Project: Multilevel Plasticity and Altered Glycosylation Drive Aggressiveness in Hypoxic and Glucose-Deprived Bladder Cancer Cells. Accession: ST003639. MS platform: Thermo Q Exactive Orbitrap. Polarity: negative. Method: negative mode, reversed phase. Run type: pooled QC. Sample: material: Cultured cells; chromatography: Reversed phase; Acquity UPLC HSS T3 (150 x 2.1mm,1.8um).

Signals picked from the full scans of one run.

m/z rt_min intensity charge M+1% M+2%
248.8444 13.02 5.6e4 - - -
146.8962 13.02 5.4e4 - - -
377.2379 13.02 5.0e4 - - -
351.1858 13.02 5.0e4 - - -
463.2149 13.04 1.5e5 2 41 -
470.7144 13.04 6.4e4 - - -
230.1401 13.04 4.6e4 - - -
188.9354 13.04 4.5e4 - - -
156.9909 13.06 6.3e4 - - -
107.9194 13.08 5.2e4 - - -
168.9889 13.10 5.6e4 - - -
217.0984 13.10 4.0e4 - - -
131.0230 13.12 5.9e4 - - -
217.8493 13.12 5.2e4 - - -
135.0434 13.12 5.1e4 - - -
127.9264 13.15 1.0e5 - - -
128.9313 13.15 8.4e4 - - -
379.6788 13.15 7.3e4 - - -
493.2199 13.15 7.1e4 - - -
148.0255 13.15 4.5e4 - - -
580.4965 13.17 1.7e5 1 40 -
116.9340 13.17 1.1e5 - - -
116.0246 13.17 5.0e4 - - -
146.0572 13.17 4.0e4 - - -
570.4677 13.19 2.4e5 1 45 42
95.9424 13.19 9.1e4 - - -
368.2429 13.19 4.6e4 - - -
180.9890 13.19 4.5e4 - - -
196.8532 13.19 4.3e4 - - -
194.8898 13.21 2.1e5 - - -
488.7416 13.21 5.1e4 - - -
175.0254 13.21 4.9e4 - - -
475.7340 13.23 8.8e4 - - -
143.8914 13.23 6.3e4 - - -
365.2379 13.23 5.4e4 - - -
294.9829 13.23 4.6e4 - - -
119.0242 13.23 4.6e4 - - -
148.9059 13.26 4.5e5 - - -
136.8979 13.26 5.0e4 - - -
153.0048 13.26 4.0e4 - - -
172.1420 13.26 4.0e4 - - -
297.2808 13.28 8.5e4 - - -
156.9912 13.28 7.1e4 - - -
144.9970 13.28 5.1e4 - - -
116.9332 13.30 1.3e5 - - -
177.0163 13.30 6.0e4 - - -
144.1104 13.30 4.8e4 - - -
212.9792 13.30 4.3e4 - - -
281.8168 13.30 4.1e4 - - -
351.1856 13.32 3.8e4 - - -
182.9852 13.34 1.2e5 - - -
169.0867 13.34 4.4e4 - - -
186.9142 13.34 4.4e4 - - -
118.0220 13.37 7.6e4 - - -
509.3287 13.37 7.0e4 - - -
182.9799 13.37 4.9e4 - - -
146.9586 13.37 4.9e4 - - -
762.5684 13.37 4.7e4 - - -
112.9797 13.37 4.4e4 - - -
141.9172 13.37 3.7e4 - - -
522.3242 13.39 4.6e5 1 37 -
179.0320 13.39 2.8e5 - - -
505.3343 13.39 1.6e5 - - -
134.9026 13.39 1.1e5 - - -
135.9531 13.39 6.4e4 - - -
764.5259 13.41 1.1e5 - - -
597.3067 13.41 5.1e4 - - -
186.0261 13.41 4.2e4 - - -
360.9712 13.41 3.7e4 - - -
108.0194 13.43 2.9e5 - - -
239.0602 13.43 2.1e5 - - -
96.0193 13.43 1.2e5 - - -
141.9140 13.43 8.7e4 - - -
115.9131 13.43 6.5e4 - - -
894.2097 13.43 4.6e4 - - -
131.0706 13.43 3.9e4 - - -
495.3050 13.46 7.4e4 - - -
276.9948 13.46 5.3e4 - - -
151.0142 13.46 4.8e4 - - -
459.3286 13.46 4.8e4 - - -
127.0004 13.46 4.5e4 - - -
101.9815 13.46 4.1e4 - - -
599.3225 13.48 1.4e5 - - -
118.0216 13.48 9.3e4 - - -
144.9853 13.48 6.5e4 - - -
112.9800 13.48 5.9e4 - - -
143.9108 13.48 5.3e4 - - -
118.0110 13.48 5.2e4 - - -
111.0021 13.48 5.1e4 - - -
170.0104 13.48 5.1e4 - - -
146.0205 13.50 1.6e5 - - -
146.9751 13.50 1.2e5 - - -
112.9914 13.50 1.1e5 - - -
141.9328 13.50 8.0e4 - - -
183.0015 13.50 8.0e4 - - -
115.9270 13.50 6.3e4 - - -
125.9362 13.50 5.6e4 - - -
112.9808 13.50 3.9e4 - - -
134.9037 13.52 9.9e4 - - -
183.0039 13.52 9.1e4 - - -
223.0287 13.52 8.2e4 - - -
146.0162 13.52 7.2e4 - - -
135.0435 13.52 5.8e4 - - -
215.0096 13.52 4.9e4 - - -
328.9888 13.54 5.0e5 - - -
112.9780 13.54 1.1e5 - - -
118.0080 13.54 9.9e4 - - -
182.9751 13.54 9.7e4 - - -
248.9532 13.54 6.6e4 - - -
125.9204 13.54 6.4e4 - - -
208.9843 13.54 5.4e4 - - -
158.9005 13.54 4.7e4 - - -
212.8349 13.54 4.3e4 - - -
185.1546 13.54 4.1e4 - - -
144.9813 13.57 1.5e5 - - -
146.0213 13.57 1.2e5 - - -
134.8852 13.57 1.1e5 - - -
448.2752 13.57 5.7e4 - - -
136.8979 13.57 5.2e4 - - -
346.8729 13.59 5.8e4 - - -
150.0302 13.59 5.1e4 - - -
849.5970 13.59 5.0e4 - - -
146.0045 13.61 7.7e4 - - -
144.9864 13.61 6.3e4 - - -
141.9177 13.61 3.4e4 - - -
349.2430 13.63 1.2e5 - - -
199.0137 13.63 7.1e4 - - -
146.9604 13.63 5.1e4 - - -
294.9831 13.63 4.5e4 - - -
154.9419 13.63 4.4e4 - - -
188.0324 13.66 5.8e4 - - -
820.5246 13.66 5.2e4 - - -
119.0242 13.66 4.5e4 - - -
183.0421 13.68 3.8e4 - - -
282.0628 13.70 1.6e5 - - -
156.9913 13.70 6.9e4 - - -
297.2443 13.70 4.7e4 - - -
230.1402 13.70 4.7e4 - - -
163.0257 13.70 4.3e4 - - -
102.9559 13.70 3.9e4 - - -
145.9947 13.72 2.6e5 - - -
128.9961 13.74 2.0e5 - - -
116.9317 13.74 4.1e4 - - -
144.9970 13.77 5.8e4 - - -
146.0572 13.77 3.9e4 - - -
164.0209 13.79 3.7e5 - - -
819.5213 13.79 1.1e5 - - -
625.5184 13.79 1.1e5 - - -
241.0727 13.79 7.5e4 - - -
110.9749 13.79 4.8e4 - - -
131.0705 13.79 4.8e4 - - -
473.7730 13.79 4.7e4 - - -
118.0194 13.79 3.9e4 - - -
249.9710 13.79 3.8e4 - - -
871.5377 13.81 5.9e4 - - -
135.0440 13.81 4.7e4 - - -
182.9819 13.81 4.3e4 - - -
725.5139 13.83 5.6e4 - - -
110.0068 13.83 4.7e4 - - -
137.9660 13.83 4.7e4 - - -
360.9712 13.83 4.3e4 - - -
221.0127 13.83 4.0e4 - - -
144.9816 13.86 8.4e4 - - -
146.9554 13.86 8.0e4 - - -
134.8852 13.86 7.2e4 - - -
183.0038 13.86 6.0e4 - - -
134.8993 13.86 5.2e4 - - -
860.5420 13.86 4.5e4 - - -
141.9292 13.86 3.3e4 - - -
826.5639 13.88 1.3e5 - - -
749.5343 13.88 7.8e4 - - -
146.0177 13.88 7.0e4 - - -
511.3058 13.88 6.6e4 - - -
138.9432 13.88 6.4e4 - - -
112.9783 13.88 6.3e4 - - -
765.5300 13.88 5.8e4 - - -
118.0091 13.88 5.4e4 - - -
790.5376 13.88 4.9e4 - - -
107.9194 13.88 4.8e4 - - -
269.2495 13.88 4.7e4 - - -
182.9747 13.88 4.6e4 - - -
153.0048 13.88 4.1e4 - - -
459.3284 13.88 4.0e4 - - -
158.9005 13.88 3.7e4 - - -
248.0806 13.90 3.6e5 2 32 -
95.9751 13.90 1.5e5 - - -
145.0002 13.90 9.2e4 - - -
843.5538 13.90 7.9e4 - - -
133.0513 13.90 6.4e4 - - -
209.9691 13.90 5.5e4 - - -
111.9366 13.90 5.3e4 - - -
200.0326 13.90 4.9e4 - - -
771.5213 13.90 4.7e4 - - -
351.1855 13.90 4.1e4 - - -
180.9890 13.90 3.4e4 - - -
165.0405 13.92 2.0e5 - - -
146.0206 13.92 1.1e5 - - -
313.0796 13.92 8.5e4 - - -
134.9028 13.92 7.5e4 - - -
156.9911 13.92 7.4e4 - - -
